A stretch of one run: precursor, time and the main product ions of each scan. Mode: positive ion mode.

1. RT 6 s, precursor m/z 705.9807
705.9830 (310), 645.0123 (104), 644.0118 (999), 622.0332 (62), 603.0251 (105), 602.0187 (266), 84.9615 (57)

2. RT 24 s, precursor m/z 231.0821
231.0828 (47), 229.1529 (852), 194.0788 (136), 182.0798 (35), 176.0683 (46), 171.0880 (27), 170.0797 (50), 164.9849 (28), 152.0698 (27), 143.0881 (91), 142.0859 (999), 126.0934 (36), 124.0764 (59), 118.0877 (107), 116.0701 (28), 114.0927 (39), 114.0572 (142), 112.0876 (34), 110.9758 (35), 110.0626 (37), 109.0304 (68), 98.9783 (34), 98.0622 (167), 97.0315 (67), 96.0835 (31), 86.0634 (67), 84.0494 (28), 70.0700 (233)

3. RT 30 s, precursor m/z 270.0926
270.0934 (200), 268.1206 (30), 219.0157 (68), 201.0051 (133), 191.0812 (45), 182.9962 (172), 180.0624 (37), 178.0822 (20), 177.0659 (28), 173.0106 (62), 164.9854 (119), 160.0737 (20), 159.0577 (25), 155.0009 (82), 153.0523 (34), 152.0565 (253), 138.0495 (85), 137.0460 (999), 136.9908 (137), 136.0614 (455), 135.0315 (41), 127.0410 (50), 126.0936 (20), 120.0437 (25), 119.0360 (51), 110.0354 (70), 98.9770 (31)

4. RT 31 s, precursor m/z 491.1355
491.1362 (999), 489.1484 (47), 488.2229 (43), 488.1423 (60), 348.0934 (83), 347.0943 (575), 331.0886 (40), 330.0836 (122), 329.0824 (822), 313.0419 (29), 312.0986 (48), 311.0690 (174), 310.0917 (44), 295.0310 (52), 291.0950 (57), 285.0294 (34), 252.0821 (60), 245.0552 (38), 239.0484 (46), 219.0214 (39), 201.0028 (39), 189.0063 (34), 185.0398 (75), 182.9956 (31), 167.0284 (74), 158.9980 (43), 140.0683 (42), 127.0400 (48)

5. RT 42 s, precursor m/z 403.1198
403.1212 (416), 242.0676 (127), 241.0674 (999), 223.0586 (47), 203.0495 (49), 195.0626 (121), 182.9960 (54), 181.0495 (52), 140.0670 (221), 127.0402 (103), 110.9774 (47)

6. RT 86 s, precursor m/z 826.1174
645.0150 (29), 644.0164 (110), 623.0340 (159), 622.0282 (999), 539.9996 (33), 455.1100 (44), 205.0943 (136), 203.0513 (133), 189.0723 (38), 188.0697 (262), 146.0594 (29), 135.0013 (29)

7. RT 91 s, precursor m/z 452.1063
449.1943 (21), 294.0655 (119), 293.0614 (999), 290.0523 (50), 271.0753 (27), 253.0657 (35), 243.0839 (21), 225.0760 (29), 193.0457 (21), 165.0510 (28), 127.0406 (21)

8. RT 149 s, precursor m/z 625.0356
623.0319 (175), 622.0284 (999), 558.0152 (34), 540.0054 (113), 477.9879 (46), 475.9922 (22), 393.9681 (24)

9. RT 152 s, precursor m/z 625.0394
623.0316 (171), 622.0283 (999), 558.0167 (34), 540.0052 (115), 477.9888 (44), 475.9923 (23), 393.9689 (24)

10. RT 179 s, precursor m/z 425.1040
425.1031 (999), 393.9707 (30), 363.1214 (29), 264.0555 (112), 263.0504 (853), 149.0136 (29), 140.0689 (71), 131.0024 (85), 127.0396 (85), 114.1057 (32)

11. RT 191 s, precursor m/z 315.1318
315.1310 (558), 297.1209 (32), 226.1036 (149), 225.1000 (999), 183.0875 (24), 182.0816 (62), 170.0777 (24), 169.0747 (313)

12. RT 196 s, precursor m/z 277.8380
261.0980 (561), 260.0908 (392), 241.1284 (422), 234.0840 (311), 233.1013 (308), 225.1686 (272), 219.0896 (999), 197.0983 (256), 190.9733 (276), 173.1308 (253), 164.0699 (357), 147.0419 (827), 141.1051 (256), 139.0396 (367), 111.0440 (292), 98.9778 (386), 86.0983 (428), 84.0842 (535)

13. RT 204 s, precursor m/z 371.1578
371.1574 (756), 369.1443 (51), 353.1483 (61), 321.0759 (37), 296.0998 (55), 295.0958 (47), 283.1283 (41), 282.1310 (227), 281.1264 (999), 230.1374 (34), 225.0997 (207), 223.0852 (35), 205.0447 (39), 195.0880 (51), 182.0798 (49), 166.0889 (35), 121.0657 (35), 91.0568 (38)

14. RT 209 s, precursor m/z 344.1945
344.1946 (999), 342.1527 (17), 313.1157 (12), 219.1469 (12), 218.0781 (17), 216.0590 (12), 212.0884 (11), 203.0755 (11), 180.1004 (58), 178.1090 (13), 176.0726 (12), 172.1112 (10), 169.0741 (63), 166.1020 (18), 165.1009 (89), 162.0905 (42), 152.1058 (17), 150.0914 (11), 139.0572 (12), 138.0550 (79), 134.0965 (102), 127.0410 (13), 126.0547 (10), 122.0971 (50), 120.0809 (20), 108.0453 (96), 94.0672 (11), 86.0992 (10)

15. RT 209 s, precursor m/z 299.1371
299.1370 (999), 297.1193 (81), 285.1207 (13), 283.1039 (16), 281.1240 (32), 265.0958 (13), 240.0941 (15), 237.1018 (16), 225.0975 (13), 223.0797 (15), 219.0935 (14), 212.0858 (14), 211.0857 (13), 209.0718 (14), 207.0908 (20), 185.0695 (13), 183.0864 (38), 182.0814 (150), 171.0852 (13), 170.0786 (69), 169.0749 (601), 144.0813 (16), 137.0606 (14), 135.0442 (13)

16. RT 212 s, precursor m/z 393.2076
393.2083 (999), 391.1823 (65), 391.1177 (69), 390.1617 (36), 390.1128 (43), 290.1000 (37), 270.1063 (37), 268.0909 (43), 263.0511 (35), 227.1182 (37), 219.0545 (71), 208.0922 (47), 191.0687 (69), 188.0693 (54), 181.0457 (47), 177.0563 (39), 172.0795 (34), 153.0522 (37), 140.0685 (138), 129.0541 (33), 127.0397 (60)

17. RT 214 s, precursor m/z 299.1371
299.1372 (840), 297.1214 (254), 283.1036 (22), 237.1007 (28), 211.0847 (36), 209.0723 (28), 183.0892 (77), 182.0811 (269), 181.0745 (45), 170.0784 (112), 169.0752 (999), 167.0628 (22)

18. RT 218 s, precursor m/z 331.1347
331.1314 (107), 329.1468 (504), 322.0157 (50), 311.1356 (97), 269.1218 (80), 240.1180 (105), 239.1155 (999), 196.0987 (89), 183.0893 (205), 182.0819 (60), 179.0566 (43), 169.0813 (81), 158.9957 (82), 123.1159 (58), 116.1083 (89), 111.0460 (48), 84.0854 (46)

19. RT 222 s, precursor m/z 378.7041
377.1486 (71), 346.1304 (76), 345.1324 (144), 336.1620 (54), 263.1352 (123), 252.1675 (93), 222.1134 (49), 221.1341 (60), 216.0866 (999), 210.0682 (52), 209.0885 (55), 184.1063 (94), 166.0583 (108), 140.0676 (71), 139.0850 (97), 131.0016 (92), 129.1023 (236), 127.0381 (50), 120.0822 (68), 110.0724 (312), 84.0829 (87), 70.0710 (79)

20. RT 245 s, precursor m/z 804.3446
804.3439 (520), 787.3422 (101), 786.3286 (146), 769.3400 (79), 715.3289 (67), 714.3117 (70), 643.9966 (83), 493.1358 (438), 332.0824 (295), 331.0798 (999), 240.1964 (64), 207.0617 (109), 185.0404 (53), 83.0522 (60)

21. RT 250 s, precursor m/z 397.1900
395.1584 (850), 378.1398 (24), 367.1275 (43), 340.6519 (26), 307.1054 (52), 303.1121 (30), 296.0904 (22), 294.0963 (23), 293.0909 (90), 287.1132 (25), 270.1261 (197), 269.1252 (999), 268.1170 (283), 266.1024 (23), 253.1225 (38), 251.1179 (125), 246.1150 (24), 221.1062 (30), 213.0976 (65), 204.0862 (28), 183.1520 (22), 182.0508 (25), 172.0767 (31), 171.0887 (23), 151.0380 (25), 127.0388 (40), 116.9622 (23)

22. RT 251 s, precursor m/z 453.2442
435.2706 (913), 401.2872 (305), 322.1845 (999), 305.1588 (826), 288.1988 (437), 263.1385 (274), 253.1647 (562), 244.0901 (599), 228.1330 (272), 227.0646 (276), 226.0813 (387), 216.0968 (679), 209.0535 (258), 200.1370 (511), 199.0698 (654), 181.0599 (408), 175.1171 (454), 171.0755 (373), 166.0844 (380), 157.0598 (652), 139.0500 (210), 120.0814 (394), 112.0876 (324), 102.0568 (603), 88.0426 (315), 87.0584 (413), 86.0996 (801), 84.0491 (227)

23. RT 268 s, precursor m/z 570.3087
567.3389 (132), 462.2328 (103), 458.2509 (64), 374.1711 (57), 349.1944 (67), 331.1868 (70), 326.1693 (133), 318.1799 (52), 248.1449 (103), 247.1404 (239), 245.1255 (203), 240.1312 (89), 228.1046 (49), 227.1006 (279), 220.1526 (87), 219.1473 (582), 217.1303 (254), 201.1227 (53), 199.1059 (246), 186.1214 (133), 169.0969 (256), 141.1004 (87), 133.0613 (80), 130.1079 (58), 129.1030 (172), 121.0844 (79), 120.0818 (999), 70.0703 (159)

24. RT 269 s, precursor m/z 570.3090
568.3026 (87), 542.3326 (54), 473.2699 (172), 445.2513 (66), 443.2607 (54), 327.1767 (81), 326.1706 (92), 294.1845 (55), 286.8701 (56), 258.1418 (68), 247.1393 (192), 245.1291 (191), 240.1329 (98), 229.1160 (85), 227.1001 (456), 220.1542 (87), 219.1486 (553), 217.1321 (328), 199.1062 (259), 197.1261 (85), 186.1234 (135), 169.0975 (145), 141.1016 (152), 133.0638 (115), 129.1041 (220), 121.0871 (81), 120.0821 (999), 70.0716 (83)

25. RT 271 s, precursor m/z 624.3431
622.0288 (999), 558.0162 (37), 540.0055 (108), 477.9881 (43), 475.9930 (28), 455.9867 (20), 393.9685 (23)

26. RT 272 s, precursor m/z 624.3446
622.0289 (999), 558.0163 (40), 540.0056 (126), 477.9894 (48), 475.9931 (26), 455.9872 (20), 393.9699 (31)

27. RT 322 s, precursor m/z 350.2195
334.1773 (206), 333.1703 (999), 315.1590 (225), 287.1159 (532), 277.2193 (120), 269.1056 (498), 251.0931 (538), 248.0761 (119), 247.0834 (360), 241.1110 (149), 239.0597 (151), 231.0847 (189), 229.0711 (376), 213.0790 (221), 211.0615 (215), 195.0988 (152), 195.0679 (117), 159.1160 (114), 155.1050 (125), 117.0735 (129), 83.0912 (184)

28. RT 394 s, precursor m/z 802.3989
802.3961 (46), 766.3804 (90), 623.3536 (31), 622.3397 (35), 605.3312 (40), 604.3297 (120), 587.3161 (92), 586.3118 (157), 568.2989 (45), 558.3135 (37), 557.3067 (274), 556.3036 (999), 539.2958 (79), 538.2922 (235), 478.2941 (58), 350.1411 (83), 339.2756 (27), 338.2776 (236), 337.2729 (915), 294.0690 (116), 268.0549 (25), 250.0481 (35), 220.0345 (113), 206.0988 (51), 188.0909 (118), 152.0690 (122), 140.0693 (46), 122.0624 (72)

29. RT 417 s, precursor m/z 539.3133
537.3084 (27), 502.3274 (21), 484.2467 (196), 483.2481 (999), 439.2197 (27), 359.2590 (23), 338.2718 (33), 337.2690 (140), 176.9891 (38), 146.9814 (206), 105.1124 (36), 104.1089 (341), 86.0994 (57)

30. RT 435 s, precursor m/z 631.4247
354.2020 (103), 353.1991 (446), 341.2258 (44), 336.1895 (202), 335.1886 (999), 318.1796 (46), 317.1783 (327)

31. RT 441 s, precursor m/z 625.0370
623.0312 (175), 622.0286 (999), 558.0170 (39), 540.0060 (121), 477.9879 (45), 475.9920 (24), 455.9857 (21), 393.9693 (24)

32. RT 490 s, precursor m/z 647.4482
647.4506 (999), 353.2261 (54), 335.2210 (40), 184.0727 (203), 135.0034 (40)

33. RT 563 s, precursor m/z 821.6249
821.6331 (79), 818.6024 (48), 764.5895 (81), 762.5530 (88), 761.5444 (112), 640.5980 (73), 638.5623 (53), 637.5485 (52), 633.5795 (55), 615.5901 (62), 185.0746 (50), 184.0718 (999), 146.9836 (81)

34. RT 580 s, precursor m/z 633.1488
633.1494 (999), 631.4823 (34), 358.0622 (21), 357.0683 (77), 355.0669 (120), 329.2438 (20), 329.1590 (22), 311.2948 (25), 287.0034 (20), 285.0026 (25), 268.9947 (21), 224.0619 (27), 223.0614 (36), 211.0956 (20), 184.8920 (29), 184.0701 (24), 181.0832 (24), 124.0442 (22), 123.0427 (35)

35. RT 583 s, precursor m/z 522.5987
522.5983 (999), 519.3600 (36), 295.1180 (36), 184.8865 (45), 184.0729 (29), 183.0615 (33), 181.0809 (33)

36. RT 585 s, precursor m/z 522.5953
522.5974 (999), 520.3092 (44), 279.1600 (31), 252.8743 (31), 184.8875 (33), 184.0707 (89), 177.0931 (34)

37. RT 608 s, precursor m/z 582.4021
582.4052 (999), 580.6069 (32), 580.2672 (25), 579.6610 (123), 579.3569 (33), 558.0151 (27), 295.1484 (46), 282.8246 (25), 184.8831 (50), 165.0514 (30), 132.9893 (29), 123.0401 (26), 80.9514 (24)

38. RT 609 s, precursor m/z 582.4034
582.4033 (999), 580.6098 (28), 580.3484 (21), 579.6619 (68), 558.0081 (28), 341.1547 (21), 337.1530 (23), 333.2811 (24), 283.2650 (25), 209.0769 (25), 197.0767 (24), 195.0981 (37), 184.8860 (21)

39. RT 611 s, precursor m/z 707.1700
707.1678 (999), 705.4935 (10), 373.1019 (10), 361.0259 (16), 359.0623 (8), 359.0230 (9), 358.0699 (9), 357.0635 (50), 356.0687 (19), 355.0669 (25), 342.0181 (13), 301.0528 (13), 300.0654 (13), 299.0581 (14), 287.0011 (9), 285.0124 (11), 281.0504 (17), 225.0594 (20), 223.0638 (31), 197.0766 (9), 184.0706 (30), 149.0454 (13), 123.0404 (10)

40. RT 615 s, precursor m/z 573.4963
573.4957 (999), 571.4649 (142), 515.4138 (53), 309.1611 (60), 267.1486 (53), 197.0736 (73), 184.8929 (79)

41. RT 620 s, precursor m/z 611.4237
611.4232 (999), 310.3082 (20), 283.2615 (39), 223.0950 (22), 193.0784 (19), 184.8842 (21), 183.0605 (18), 181.0815 (19), 179.1105 (19), 162.9077 (18), 123.0420 (36)

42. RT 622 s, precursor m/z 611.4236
611.4229 (999), 609.3258 (23), 381.1880 (16), 284.8145 (22), 221.0794 (22), 197.0775 (30), 139.0752 (16), 80.9523 (17)

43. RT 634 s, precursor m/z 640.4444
640.4446 (999), 638.3039 (21), 637.3931 (24), 311.2917 (57), 284.8113 (17), 283.2608 (47), 209.0784 (21), 197.0768 (18), 123.0387 (21), 80.9510 (22)

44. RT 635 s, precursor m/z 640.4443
640.4452 (999), 371.1593 (17), 311.2953 (25), 284.8095 (38), 283.2592 (49), 237.1090 (25), 181.0795 (26), 123.0415 (20)

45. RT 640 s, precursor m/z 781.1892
781.1884 (999), 431.0864 (10), 430.0832 (17), 373.0903 (17), 371.1036 (17), 361.0264 (12), 360.0259 (17), 359.0302 (15), 358.0640 (22), 357.0668 (66), 356.0690 (52), 355.0700 (80), 341.0168 (16), 301.0544 (21), 299.0586 (30), 295.1466 (9), 285.0077 (24), 284.8139 (11), 281.0488 (13), 266.9998 (9), 225.0453 (18), 223.0628 (34), 209.0791 (11), 184.0708 (41), 167.0553 (11), 163.0700 (10), 149.0452 (9), 146.9790 (13)

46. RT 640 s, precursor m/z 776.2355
446.1269 (72), 430.0879 (125), 429.0884 (230), 373.0929 (83), 372.0984 (159), 371.1000 (395), 361.0234 (121), 360.0335 (78), 359.0272 (442), 358.0716 (70), 357.0645 (279), 356.0660 (361), 355.0689 (999), 342.0207 (84), 341.0200 (145), 299.0606 (546), 298.0821 (75), 297.0790 (158), 286.0105 (70), 285.0063 (295), 281.0499 (275), 266.9981 (134), 225.0446 (92), 224.0628 (96), 223.0623 (341), 184.0715 (363), 167.0569 (103), 149.0450 (145)

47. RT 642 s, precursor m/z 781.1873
781.1916 (999), 599.4962 (51), 359.0276 (69), 357.0646 (79), 343.0167 (51), 301.0605 (60), 299.0638 (81), 295.1499 (53), 284.8134 (101), 281.0515 (80), 255.1166 (50), 237.1055 (57), 223.0612 (63), 209.0761 (79), 184.0734 (123), 179.0663 (59), 137.0574 (57), 123.0415 (89), 107.9672 (86)

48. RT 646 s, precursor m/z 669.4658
669.4653 (999), 667.4208 (50), 666.4528 (25), 311.2937 (59), 311.1414 (28), 284.8089 (30), 251.1226 (42), 209.0720 (45), 123.0417 (39)

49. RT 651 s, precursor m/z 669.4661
669.4646 (999), 667.6381 (35), 667.3485 (35), 395.2059 (33), 367.1681 (33), 311.2900 (55), 307.1880 (39), 253.1407 (37), 251.1212 (47), 237.1068 (33), 193.0811 (33), 181.0897 (34), 151.0743 (33)

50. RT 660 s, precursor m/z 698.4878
698.4853 (999), 599.5127 (23), 367.1702 (32), 299.0614 (26), 225.0724 (31), 209.0751 (28), 197.0788 (23), 190.9001 (39), 179.0675 (28), 137.0588 (57), 123.0411 (34)

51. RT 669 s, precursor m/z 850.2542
503.1062 (48), 446.1149 (70), 445.1168 (96), 430.0911 (50), 429.0846 (253), 415.0370 (79), 373.0945 (109), 372.0985 (149), 371.0984 (457), 361.0235 (55), 360.0200 (97), 359.0265 (357), 357.0659 (339), 356.0681 (395), 355.0682 (999), 342.0147 (45), 341.0150 (194), 300.0584 (112), 299.0592 (322), 297.0783 (117), 287.0065 (51), 285.0068 (201), 281.0508 (157), 266.9972 (105), 239.0910 (49), 223.0621 (281), 207.0318 (50), 147.0629 (51)

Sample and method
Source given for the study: food metagenome
Acquired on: maXis
Preparation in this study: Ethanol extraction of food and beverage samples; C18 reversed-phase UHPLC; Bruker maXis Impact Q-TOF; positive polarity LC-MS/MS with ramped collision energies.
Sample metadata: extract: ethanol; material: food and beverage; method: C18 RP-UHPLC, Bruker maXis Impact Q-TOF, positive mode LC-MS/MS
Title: Global Foodomics dataset 3500
MassIVE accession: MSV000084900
